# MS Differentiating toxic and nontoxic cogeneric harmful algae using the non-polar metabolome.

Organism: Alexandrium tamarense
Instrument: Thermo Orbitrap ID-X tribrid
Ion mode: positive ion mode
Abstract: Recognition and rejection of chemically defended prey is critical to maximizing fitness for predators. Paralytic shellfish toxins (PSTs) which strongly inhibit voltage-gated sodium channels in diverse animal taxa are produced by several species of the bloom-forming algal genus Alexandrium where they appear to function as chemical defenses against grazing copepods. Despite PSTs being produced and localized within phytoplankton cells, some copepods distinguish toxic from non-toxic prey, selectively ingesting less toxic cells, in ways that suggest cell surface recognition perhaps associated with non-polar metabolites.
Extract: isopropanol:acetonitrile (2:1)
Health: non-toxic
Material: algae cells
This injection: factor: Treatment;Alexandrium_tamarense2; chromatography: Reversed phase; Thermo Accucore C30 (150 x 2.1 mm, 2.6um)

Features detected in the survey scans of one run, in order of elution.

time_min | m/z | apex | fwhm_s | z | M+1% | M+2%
3.41 | 442.473 | 3.0e6 | 4 | 1 | 27 | -
3.41 | 419.397 | 3.0e6 | 4 | 1 | 22 | -
3.41 | 815.805 | 1.8e6 | 4 | 1 | 52 | -
3.41 | 470.504 | 1.5e6 | 6 | 1 | 40 | -
3.41 | 441.453 | 1.3e6 | 4 | 1 | 34 | -
3.41 | 1212.213 | 7.7e5 | 3 | 1 | 80 | -
3.42 | 843.755 | 3.3e6 | 6 | 1 | 56 | 16
3.42 | 859.539 | 1.7e6 | 4 | 1 | 60 | 18
3.42 | 865.737 | 9.3e5 | 4 | 1 | 41 | -
3.43 | 798.588 | 3.0e6 | 9 | - | - | -
3.43 | 880.928 | 9.1e5 | 4 | 1 | 66 | -
3.43 | 589.483 | 8.6e5 | 8 | - | - | -
3.43 | 652.551 | 7.3e5 | 8 | - | - | -
3.44 | 616.461 | 2.4e6 | 4 | 1 | 33 | 8
3.44 | 843.646 | 2.2e6 | 4 | 1 | 52 | -
3.44 | 746.535 | 1.3e6 | 4 | 1 | 42 | -
3.44 | 496.509 | 1.3e6 | 5 | - | - | -
3.44 | 576.483 | 1.0e6 | 4 | 1 | 37 | -
3.44 | 524.540 | 8.8e5 | 3 | 1 | 27 | -
3.44 | 1256.736 | 1.2e6 | 5 | 1 | 74 | 29
3.44 | 748.572 | 1.1e6 | 6 | 1 | 52 | -
3.45 | 636.629 | 9.6e5 | 4 | 1 | 48 | -
3.45 | 479.482 | 9.0e5 | 6 | 1 | 37 | -
3.45 | 814.619 | 8.4e5 | 2 | - | - | -
3.45 | 650.645 | 7.3e5 | 3 | 1 | 41 | -
3.45 | 857.625 | 7.3e5 | 2 | 1 | 79 | -
3.46 | 780.620 | 2.6e6 | 3 | 1 | 39 | 16
3.46 | 566.551 | 1.4e6 | 4 | 1 | 39 | -
3.46 | 650.535 | 1.0e6 | 6 | 1 | 55 | -
3.46 | 1005.860 | 8.5e5 | 3 | 1 | 68 | -
3.46 | 666.640 | 7.3e5 | 3 | - | - | -
3.47 | 631.433 | 2.4e6 | 3 | 1 | 45 | -
3.47 | 853.579 | 2.1e6 | 3 | - | - | -
3.47 | 760.573 | 1.7e6 | 3 | 1 | 53 | 39
3.47 | 698.557 | 9.8e5 | 4 | 1 | 45 | -
3.47 | 495.441 | 9.6e5 | 3 | 1 | 21 | -
3.47 | 582.546 | 9.0e5 | 3 | - | - | -
3.47 | 540.499 | 7.6e5 | 4 | 1 | 40 | -
3.48 | 654.509 | 4.6e6 | 4 | 1 | 45 | 10
3.48 | 856.630 | 2.8e6 | 3 | 1 | 52 | 21
3.48 | 609.451 | 2.7e6 | 4 | 1 | 45 | -
3.48 | 605.478 | 1.5e6 | 6 | 1 | 41 | -
3.48 | 648.520 | 1.4e6 | 6 | 1 | 37 | -
3.48 | 563.467 | 1.2e6 | 4 | 1 | 32 | -
3.48 | 333.242 | 1.1e6 | 4 | - | - | -
3.48 | 596.561 | 9.8e5 | 7 | 1 | 40 | -
3.48 | 591.441 | 8.6e5 | 4 | 1 | 58 | -
3.48 | 988.687 | 7.5e5 | 4 | 1 | 36 | -
3.48 | 724.572 | 7.2e5 | 4 | 1 | 37 | -
3.49 | 633.451 | 3.6e6 | 4 | 1 | 44 | 10
3.49 | 598.504 | 2.9e6 | 4 | 1 | 35 | -
3.49 | 837.584 | 2.6e6 | 5 | 1 | 53 | 19
3.49 | 744.520 | 2.3e6 | 4 | 1 | 61 | -
3.49 | 655.433 | 2.3e6 | 5 | 1 | 47 | 13
3.49 | 581.478 | 2.0e6 | 4 | 1 | 35 | -
3.49 | 615.441 | 1.9e6 | 3 | 1 | 46 | -
3.49 | 1392.968 | 1.3e6 | 2 | 1 | 72 | -
3.49 | 1416.968 | 1.3e6 | 4 | 1 | 111 | 55
3.49 | 620.489 | 1.1e6 | 6 | 1 | 39 | -
3.49 | 718.562 | 1.0e6 | 4 | 1 | 49 | -
3.49 | 359.258 | 8.1e5 | 4 | - | - | -
3.49 | 331.227 | 8.0e5 | 3 | - | - | -
3.49 | 854.602 | 7.1e5 | 4 | - | - | -
3.50 | 1585.067 | 2.4e6 | 4 | 1 | 117 | 50
3.50 | 789.479 | 2.3e6 | 6 | 1 | 38 | -
3.50 | 812.556 | 1.6e6 | 4 | 1 | 38 | -
3.50 | 1568.041 | 1.3e6 | 4 | 1 | 99 | 53
3.50 | 1586.570 | 9.0e5 | 2 | 2 | 132 | -
3.50 | 313.274 | 7.3e5 | 6 | - | - | -
3.51 | 646.504 | 2.8e6 | 3 | 1 | 49 | 11
3.51 | 1551.015 | 2.1e6 | 4 | 1 | 105 | 51
3.51 | 594.473 | 8.4e5 | 4 | - | - | -
3.51 | 672.520 | 8.1e5 | 4 | 1 | 59 | -
3.51 | 173.448 | 7.5e5 | 10 | - | - | -
3.52 | 835.568 | 1.8e6 | 6 | 1 | 49 | -
3.52 | 600.499 | 1.1e6 | 3 | - | - | -
3.52 | 662.478 | 1.0e6 | 4 | 1 | 41 | -
3.53 | 766.547 | 3.4e6 | 4 | 1 | 58 | 13
3.53 | 792.562 | 2.8e6 | 4 | 1 | 58 | 12
3.53 | 674.536 | 2.2e6 | 6 | 1 | 43 | 9
3.53 | 716.546 | 1.7e6 | 5 | 1 | 52 | -
3.54 | 812.604 | 2.8e6 | 5 | 1 | 53 | -
3.54 | 930.615 | 1.9e6 | 4 | 1 | 57 | 18
3.55 | 622.504 | 4.5e6 | 4 | 1 | 36 | 8
3.55 | 588.462 | 7.1e5 | 8 | - | - | -
3.56 | 736.594 | 1.6e6 | 4 | 1 | 41 | -
3.57 | 367.336 | 1.0e6 | 4 | 1 | 33 | -
3.57 | 1099.639 | 7.8e5 | 4 | 1 | 67 | -
3.58 | 842.578 | 1.4e6 | 5 | 1 | 56 | -
3.58 | 576.462 | 1.2e6 | 3 | - | - | -
3.58 | 872.625 | 1.0e6 | 6 | 1 | 58 | -
3.58 | 751.532 | 8.2e5 | 3 | - | - | -
3.59 | 762.528 | 2.4e6 | 4 | 1 | 40 | -
3.59 | 614.478 | 2.3e6 | 3 | 1 | 34 | -
3.59 | 956.631 | 1.9e6 | 3 | - | - | -
3.59 | 173.448 | 1.7e6 | 4 | - | - | -
3.59 | 821.270 | 7.7e5 | 4 | - | - | -
3.59 | 808.049 | 7.1e5 | 4 | - | - | -
3.60 | 901.563 | 2.6e6 | 6 | 1 | 37 | -
3.60 | 655.493 | 8.0e5 | 6 | - | - | -
